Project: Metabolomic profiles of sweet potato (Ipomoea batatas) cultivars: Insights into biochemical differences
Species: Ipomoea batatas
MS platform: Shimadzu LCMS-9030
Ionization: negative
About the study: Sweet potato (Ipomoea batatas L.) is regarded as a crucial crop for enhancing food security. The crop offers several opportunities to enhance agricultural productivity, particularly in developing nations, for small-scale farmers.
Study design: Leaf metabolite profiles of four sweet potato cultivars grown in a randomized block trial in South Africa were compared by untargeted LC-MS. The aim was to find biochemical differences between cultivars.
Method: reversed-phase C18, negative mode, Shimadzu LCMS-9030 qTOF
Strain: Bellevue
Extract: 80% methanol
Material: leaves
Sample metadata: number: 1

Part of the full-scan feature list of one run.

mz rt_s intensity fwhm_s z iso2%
162.8389 29 1.4e3 1 - -
226.9660 29 1.2e3 1 - -
219.8457 29 1.0e3 1 - -
160.8412 29 9.8e2 1 - -
275.9060 30 1.0e3 1 - -
322.9418 30 1.7e3 2 - -
340.9468 30 1.3e3 2 - -
324.9399 30 9.2e2 1 - -
264.9278 30 2.3e3 2 - -
380.9262 30 2.1e3 1 1 43
494.9087 30 1.7e3 1 - -
418.8902 30 1.4e3 2 - -
454.9277 30 1.1e3 1 1 -
262.9302 30 3.7e3 2 - -
376.9111 30 2.2e3 2 1 71
402.9173 30 1.4e3 3 - -
496.9068 30 1.2e3 2 - -
495.9111 30 1.2e3 1 - -
389.8872 30 1.2e3 2 - -
458.8714 30 1.1e3 2 - -
234.9351 31 9.0e2 2 - -
586.9064 31 3.1e3 2 - -
732.8806 31 1.2e3 1 1 -
700.8861 31 9.8e2 1 - -
587.9076 31 2.6e3 2 - -
628.8864 31 2.4e3 2 1 52
558.9091 31 1.8e3 1 - -
656.8844 31 1.5e3 2 1 57
702.8869 31 1.3e3 1 1 -
541.9035 31 3.3e3 2 - -
513.9063 31 3.3e3 2 - -
588.9057 31 2.9e3 2 - -
515.9053 31 2.4e3 2 - -
760.8753 31 2.2e3 1 - -
589.9062 31 1.8e3 1 - -
759.8768 31 1.7e3 1 - -
627.8880 31 1.6e3 1 - -
788.8717 31 1.6e3 1 1 56
873.8557 31 1.5e3 1 - -
644.8964 31 1.5e3 1 - -
902.8521 31 1.4e3 2 1 72
654.8836 31 1.4e3 2 - -
655.8845 31 1.3e3 2 - -
646.8919 31 1.2e3 1 1 -
845.8614 31 1.2e3 1 - -
901.8516 31 1.2e3 1 - -
701.8862 31 1.1e3 1 - -
263.9311 31 1.0e3 2 - -
787.8728 31 9.6e2 1 - -
561.9103 31 9.5e2 2 1 -
729.8844 31 9.3e2 1 - -
816.8681 31 9.2e2 1 - -
673.8924 31 9.1e2 1 - -
626.8880 32 2.1e3 2 - -
516.9014 32 1.9e3 2 1 27
874.8556 32 1.6e3 1 1 50
560.9103 32 1.6e3 2 - -
730.8807 32 1.6e3 1 1 -
559.9117 32 1.5e3 1 - -
844.8580 32 1.3e3 1 - -
590.9055 32 1.2e3 1 - -
616.8995 32 1.2e3 1 - -
846.8623 32 1.1e3 1 - -
417.8933 32 9.5e2 2 - -
391.9384 32 1.1e3 1 - -
932.8410 32 9.9e2 1 1 -
560.8870 32 2.4e3 1 - -
672.8674 32 1.9e3 1 - -
644.8718 32 1.4e3 1 - -
276.9558 32 3.3e3 3 - -
510.8819 32 3.1e3 1 - -
670.8646 32 2.5e3 1 - -
511.8825 32 1.8e3 1 - -
643.8618 32 1.7e3 1 - -
506.8779 32 1.1e3 2 - -
471.9029 32 1.0e3 1 - -
392.8965 32 9.3e2 1 - -
444.9051 32 3.6e3 1 1 -
640.8449 32 3.2e3 1 1 -
396.9008 32 2.6e3 1 - -
443.9072 32 2.4e3 1 - -
470.9018 32 1.9e3 1 - -
512.8805 32 1.7e3 1 - -
398.8991 32 1.4e3 1 - -
668.8446 32 1.3e3 1 1 -
364.9010 32 1.3e3 1 - -
397.9012 32 1.3e3 1 - -
592.8380 32 1.2e3 1 - -
476.8586 33 2.4e3 1 1 53
278.9158 33 2.2e3 1 - -
676.8026 33 1.0e3 1 - -
303.9122 33 9.4e2 3 - -
216.9686 33 9.1e2 3 - -
356.9204 33 2.6e3 1 - -
560.8200 33 2.4e3 1 - -
638.8247 33 2.0e3 1 1 101
362.8781 33 2.0e3 1 - -
562.8191 33 1.5e3 1 - -
612.8299 33 1.4e3 1 - -
358.9190 33 1.3e3 1 - -
357.9221 33 1.1e3 1 - -
130.9832 33 1.0e3 4 - -
424.9079 33 1.0e3 1 - -
164.9349 33 1.0e3 2 - -
806.7458 33 9.6e2 1 - -
280.9142 33 8.8e2 1 - -
446.8402 33 2.2e3 1 - -
248.8963 33 2.0e3 1 - -
644.7822 33 1.6e3 1 1 104
448.8377 33 1.6e3 1 - -
444.8794 33 1.4e3 1 - -
722.7858 33 1.3e3 1 1 -
530.8015 33 1.2e3 1 - -
115.9895 33 1.1e3 3 - -
532.8002 33 1.1e3 1 - -
728.7434 33 9.8e2 1 - -
725.7886 33 9.0e2 1 - -
730.7394 33 8.8e2 1 - -
608.8045 33 2.4e3 1 1 97
382.1366 33 2.1e3 2 - -
332.8594 33 1.6e3 2 - -
430.8533 33 1.4e3 1 - -
614.7631 33 1.4e3 1 1 92
698.7233 33 1.0e3 1 - -
289.9500 33 9.2e2 1 - -
416.8211 33 1.4e3 2 - -
494.8252 33 1.4e3 1 - -
692.7667 33 1.3e3 1 - -
578.7884 33 1.1e3 1 - -
600.7753 33 9.8e2 1 - -
336.1307 33 9.6e2 2 - -
316.8737 34 1.5e3 2 - -
514.8153 34 1.1e3 1 - -
148.9491 34 9.5e2 2 - -
232.9113 34 8.8e2 1 - -
128.9591 34 2.6e3 2 - -
401.0164 34 1.9e3 2 - -
400.8347 34 1.8e3 2 - -
402.8325 34 1.3e3 2 - -
380.8469 34 9.8e2 1 - -
500.7815 34 8.9e2 2 - -
296.8826 34 1.9e3 2 - -
343.8926 34 9.1e2 2 - -
545.1139 34 1.9e3 2 1 -
427.8544 34 1.4e3 2 - -
302.8394 34 1.1e3 1 - -
535.0849 34 1.1e3 2 - -
225.0617 35 3.5e3 4 - -
415.1463 35 3.1e3 3 1 -
145.9492 35 1.4e3 2 - -
175.9684 35 9.7e2 2 - -
253.0928 35 1.6e3 3 - -
555.0390 35 1.0e3 2 - -
461.0470 35 2.5e3 2 1 50
299.0987 35 2.2e3 4 - -
162.9396 35 1.6e3 3 - -
275.0176 35 2.3e3 1 - -
161.0453 36 1.6e3 5 - -
488.0672 36 1.1e3 2 - -
215.0327 36 3.4e3 4 - -
217.0300 36 1.5e3 4 - -
446.1534 36 1.5e3 1 - -
357.1518 36 1.3e3 1 - -
607.2107 36 3.3e3 2 1 -
447.1362 36 1.8e3 1 - -
146.0456 36 1.8e3 4 - -
365.0497 36 1.3e3 1 - -
395.0604 36 1.3e3 2 - -
276.0331 36 1.1e3 2 - -
149.0451 36 1.1e3 2 - -
488.1628 36 9.7e2 2 - -
264.9887 36 9.0e2 2 - -
437.0722 36 8.8e2 2 - -
453.1064 36 3.1e3 6 - -
195.0509 36 1.8e3 4 - -
477.1470 36 1.3e3 1 - -
415.0425 36 1.3e3 3 - -
401.1293 36 1.3e3 1 - -
242.0518 36 1.2e3 5 - -
135.0297 36 9.5e2 3 - -
445.1203 36 9.2e2 5 - -
507.1579 36 9.1e2 3 - -
165.0404 37 2.4e3 4 - -
308.0035 37 1.2e3 1 - -
289.0691 37 1.1e3 3 - -
421.0402 37 2.9e3 3 1 -
451.0188 37 1.0e3 3 - -
478.0380 37 9.8e2 4 - -
329.9277 37 1.8e3 7 - -
475.1313 37 2.3e3 3 - -
528.1431 37 2.0e3 4 - -
549.1691 37 1.1e3 4 - -
384.1239 38 2.4e3 3 1 -
379.1067 38 1.2e3 3 - -
430.8796 38 9.1e2 3 - -
400.9540 38 1.9e3 6 - -
326.9832 38 1.1e3 4 - -
239.0772 38 1.8e3 10 - -
571.0934 38 1.7e3 7 - -
304.9922 38 1.4e3 6 - -
601.1762 38 8.6e2 6 - -
291.9712 38 1.3e3 5 - -
390.1105 38 1.1e3 3 - -
267.0724 38 1.1e3 8 - -
391.1062 39 3.6e3 3 1 -
707.0194 39 1.2e3 4 - -
254.0158 39 9.8e2 5 - -
254.0519 39 1.9e3 5 - -
332.0678 39 1.0e3 4 - -
145.0141 39 9.7e2 7 - -
452.9625 39 1.3e3 3 - -
644.9893 39 1.9e3 7 - -
193.0246 40 3.5e3 10 - -
726.8987 40 1.6e3 8 - -
415.0056 40 1.4e3 10 - -
129.0190 40 2.8e3 11 - -
110.9847 40 1.3e3 5 - -
547.0387 40 3.0e3 9 1 -
682.9495 40 1.4e3 6 - -
498.9169 40 1.2e3 7 - -
191.2409 40 1.1e3 3 - -
912.9323 40 9.0e2 6 - -
275.0218 40 3.3e3 4 - -
558.9280 40 1.8e3 8 - -
452.9690 40 1.5e3 2 - -
219.0147 40 1.1e3 9 - -
584.9947 40 1.0e3 8 - -
241.0120 40 9.5e2 6 - -
391.0696 41 1.4e3 7 - -
130.9983 41 9.5e2 7 - -
780.9157 41 9.3e2 5 - -
496.9151 41 3.2e3 9 - -
632.8397 41 9.5e2 6 - -
846.8412 41 9.1e2 7 - -
666.9614 41 9.1e2 8 - -
956.8830 41 8.9e2 6 - -
203.0197 41 3.8e3 13 - -
460.9587 41 2.3e3 8 - -
364.9001 41 2.3e3 10 - -
550.9310 41 1.1e3 7 - -
470.9596 41 1.1e3 6 - -
596.8834 41 1.1e3 7 - -
862.8249 41 1.0e3 7 - -
112.0116 41 2.2e3 9 - -
918.9261 41 1.5e3 7 - -
421.1312 41 1.1e3 1 - -
191.3111 41 1.1e3 5 - -
764.8562 41 1.0e3 7 - -
611.1461 42 9.7e2 18 - -
594.8847 42 3.1e3 7 - -
824.8696 42 2.1e3 7 - -
730.8110 42 1.2e3 7 - -
480.9347 42 1.0e3 12 - -
462.8709 42 1.4e3 7 - -
692.8566 42 1.4e3 7 - -
452.9756 42 1.3e3 2 - -
689.9460 42 9.2e2 7 - -
810.8829 42 8.6e2 3 - -
443.9759 42 1.1e3 11 - -
347.0145 42 9.4e2 3 - -
940.8993 42 9.2e2 4 - -
433.0035 43 2.6e3 9 - -
684.9566 43 9.3e2 4 - -
191.4542 43 9.1e2 5 - -
786.9129 43 1.7e3 7 - -
808.8864 43 1.4e3 7 - -
629.0053 43 1.2e3 9 - -
452.9731 43 1.4e3 3 - -
710.9156 43 1.1e3 7 - -
826.8660 43 9.4e2 6 - -
902.9414 43 9.4e2 6 - -
676.8730 43 8.8e2 6 - -
672.9590 44 2.4e3 7 1 -
417.0179 44 1.1e3 10 - -
652.9868 44 1.1e3 6 - -
580.8979 44 1.0e3 5 - -
770.9308 44 9.8e2 4 - -
406.0219 44 1.6e3 11 - -
690.9423 44 1.2e3 8 - -
541.9458 44 9.6e2 6 - -
571.8861 44 9.2e2 5 - -
635.0032 44 1.8e3 5 - -
597.0445 44 1.1e3 4 - -
591.0469 44 1.1e3 6 - -
502.9873 44 2.2e3 7 - -
578.9014 44 1.7e3 9 - -
542.9422 44 1.1e3 5 - -
682.9562 44 9.9e2 4 - -
540.9455 44 3.1e3 8 - -
288.9874 44 1.4e3 8 - -
674.9575 44 1.1e3 7 - -
473.9150 45 2.5e3 8 1 -
407.0167 45 1.2e3 6 - -
609.8413 45 9.5e2 6 - -
454.9735 45 9.3e2 5 - -
444.9741 45 1.4e3 11 - -
243.0622 45 8.7e2 9 - -
436.9645 45 1.3e3 12 - -
347.0157 46 1.0e3 3 - -
205.0353 47 1.8e3 15 - -
441.0785 47 9.6e2 7 - -
191.1175 48 1.8e3 17 - -
513.1156 48 1.8e3 10 - -
310.9675 48 1.2e3 12 - -
360.0718 48 1.1e3 7 - -
586.0492 48 8.9e2 8 - -
337.0451 49 2.2e3 6 - -
440.0813 49 1.3e3 9 - -
147.0297 49 1.6e3 8 - -
319.0542 49 9.5e2 14 - -
431.1051 49 2.3e3 9 - -
415.1465 50 1.0e3 16 - -
421.0405 51 1.4e3 8 - -
565.0493 51 1.7e3 17 - -
461.1521 51 3.3e3 15 - -
347.0194 51 1.3e3 6 - -
483.1153 52 9.4e2 8 - -
467.0514 52 9.1e2 4 - -
347.0231 53 1.1e3 4 - -
370.0869 53 9.9e2 7 - -
405.0644 53 9.9e2 11 - -
133.0504 53 9.6e2 4 - -
333.9271 54 8.6e2 11 - -
289.9370 54 1.0e3 13 - -
309.1188 55 2.0e3 11 - -
355.1247 56 1.1e3 4 - -
347.0986 56 1.8e3 8 - -
301.0932 56 1.2e3 6 - -
371.0985 57 2.7e3 10 - -
159.0297 57 2.2e3 8 - -
321.0617 58 9.1e2 2 - -
501.1475 58 9.0e2 9 - -
475.1104 59 8.8e2 10 - -
403.0378 60 2.0e3 9 - -
513.1246 60 8.9e2 2 - -
465.1048 60 1.2e3 9 - -
305.0672 61 1.1e3 10 - -
497.1310 61 1.9e3 10 - -
429.0893 61 1.4e3 14 - -
137.0240 61 1.3e3 11 - -
341.0435 62 1.8e3 8 - -
335.0540 62 1.5e3 8 - -
395.0640 62 1.0e3 6 - -
397.0570 62 9.8e2 2 - -
491.0971 62 1.2e3 9 - -
389.0284 62 1.1e3 9 - -
345.0833 63 3.1e3 9 - -
368.0629 64 2.0e3 8 - -
373.0539 64 1.6e3 8 - -
299.0775 64 3.7e3 9 1 -
395.0297 65 2.6e3 12 1 -
311.0777 65 9.8e2 10 - -
164.0718 66 1.0e3 8 - -
321.0623 66 1.3e3 12 - -
467.1206 66 2.4e3 12 1 -
300.0212 66 9.2e2 16 - -
315.0725 68 3.6e3 16 1 -
273.0021 69 1.4e3 12 - -
359.0990 69 2.0e3 13 - -
385.0241 71 2.5e3 21 - -
304.1520 71 9.7e2 7 - -
341.0876 73 2.6e3 14 1 -
417.1999 73 1.5e3 10 - -
311.1350 74 2.3e3 10 - -
503.1420 74 3.1e3 11 - -
319.0826 75 8.8e2 15 - -
504.1449 76 1.0e3 6 - -
420.1452 76 9.0e2 14 - -
353.2056 78 3.0e3 2 - -
498.1627 79 9.4e2 15 - -
353.2004 80 2.6e3 16 - -
329.0881 82 1.2e3 15 - -
745.1563 82 9.7e2 2 - -
433.0996 83 1.5e3 10 - -
218.1035 83 3.5e3 9 1 -
497.1313 84 1.0e3 9 - -
438.0637 84 1.1e3 3 - -
391.0446 84 2.5e3 16 - -
465.0667 84 1.1e3 15 - -
411.0467 86 1.2e3 16 - -
377.0777 86 1.1e3 4 - -
745.1492 86 1.2e3 3 - -
739.1885 86 1.2e3 11 1 -
495.9949 87 1.0e3 19 - -
179.0350 87 1.1e3 8 - -
279.1088 87 1.0e3 4 - -
723.1795 88 1.3e3 11 - -
353.4887 88 9.3e2 2 - -
203.0826 88 9.2e2 8 - -
351.0734 88 9.1e2 15 - -
745.1455 88 1.3e3 5 - -
377.0805 88 1.1e3 14 - -
354.2085 89 1.2e3 15 - -
431.1203 89 1.0e3 10 - -
354.2320 89 9.1e2 11 - -
376.0739 90 3.0e3 17 - -
473.0406 90 1.7e3 17 - -
453.0134 90 1.6e3 16 - -
437.0416 90 1.3e3 17 - -
452.0061 91 9.9e2 16 - -
